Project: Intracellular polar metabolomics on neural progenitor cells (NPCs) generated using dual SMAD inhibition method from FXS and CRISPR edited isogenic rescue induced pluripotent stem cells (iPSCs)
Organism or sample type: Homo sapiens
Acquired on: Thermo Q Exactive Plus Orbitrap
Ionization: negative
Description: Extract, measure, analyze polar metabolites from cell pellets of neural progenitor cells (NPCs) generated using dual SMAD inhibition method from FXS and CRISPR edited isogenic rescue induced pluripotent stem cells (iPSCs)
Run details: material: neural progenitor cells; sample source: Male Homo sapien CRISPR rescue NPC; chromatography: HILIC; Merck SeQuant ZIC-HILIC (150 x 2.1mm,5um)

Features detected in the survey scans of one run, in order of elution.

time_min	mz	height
10.48	213.089	2.2e5
10.48	152.045	2.1e5
10.48	161.082	2.0e5
10.48	196.062	2.0e5
10.48	111.055	1.9e5
10.48	174.066	1.7e5
10.48	139.050	1.7e5
10.48	200.057	1.7e5
10.48	212.094	1.5e5
10.48	203.093	1.4e5
10.48	191.057	1.4e5
10.48	110.043	1.4e5
10.48	137.046	1.4e5
10.48	256.910	1.3e5
10.48	135.066	1.3e5
10.48	176.057	1.3e5
10.48	230.104	1.2e5
10.48	151.061	1.2e5
10.48	162.077	1.1e5
10.48	426.891	1.1e5
10.48	239.105	1.0e5
10.48	174.040	1.0e5
10.48	153.029	9.4e4
10.48	96.044	8.7e4
10.48	376.844	8.0e4
10.48	486.856	7.4e4
10.48	227.104	7.1e4
10.48	239.068	6.4e4
10.50	186.078	4.7e5
10.50	195.007	3.0e5
10.50	434.813	2.8e5
10.50	363.051	2.8e5
10.50	133.040	2.2e5
10.50	108.038	1.9e5
10.50	201.077	1.6e5
10.50	185.082	1.6e5
10.50	156.056	1.2e5
10.50	158.035	1.2e5
10.50	176.046	1.1e5
10.50	199.062	1.1e5
10.50	150.970	1.0e5
10.50	174.954	9.5e4
10.50	232.028	9.3e4
10.50	204.088	9.0e4
10.50	238.899	8.6e4
10.50	185.046	8.6e4
10.50	117.045	8.3e4
10.50	373.857	6.6e4
10.51	392.857	3.6e5
10.51	316.877	1.7e5
10.51	375.846	1.5e5
10.51	454.839	8.5e4
10.51	512.791	8.3e4
10.51	468.846	6.9e4
10.53	255.913	1.9e5
10.53	314.905	1.7e5
10.53	332.890	1.5e5
10.53	526.135	1.1e5
10.53	295.880	8.4e4
10.53	165.066	7.4e4
10.53	336.887	6.7e4
10.53	331.901	1.5e5
10.53	254.928	7.3e4
10.55	216.928	2.8e5
10.55	348.912	1.9e5
10.55	103.002	1.2e5
10.55	338.066	1.1e5
10.55	274.872	7.9e4
10.55	157.030	7.2e4
10.55	432.825	6.2e4
10.57	154.050	6.7e4
10.57	94.971	6.3e4
10.60	236.023	2.1e5
10.60	209.030	2.0e5
10.60	74.992	1.3e5
10.60	410.946	1.2e5
10.60	237.902	1.0e5
10.60	296.877	6.2e4
10.60	356.862	1.3e5
10.60	412.870	6.6e4
10.62	80.964	5.2e5
10.62	332.969	4.3e5
10.62	165.039	3.1e5
10.62	103.998	8.1e4
10.62	198.917	7.8e4
10.62	400.907	7.6e4
10.65	156.935	4.3e5
10.65	384.886	1.7e5
10.65	122.975	1.6e5
10.65	255.994	1.3e5
10.65	306.908	1.2e5
10.65	132.037	8.1e4
10.65	134.041	7.8e4
10.65	246.949	7.1e4
10.65	322.930	3.8e5
10.65	324.919	2.3e5
10.67	148.963	4.8e5
10.68	228.051	1.5e5
10.70	138.055	7.2e4
10.70	246.062	3.4e5
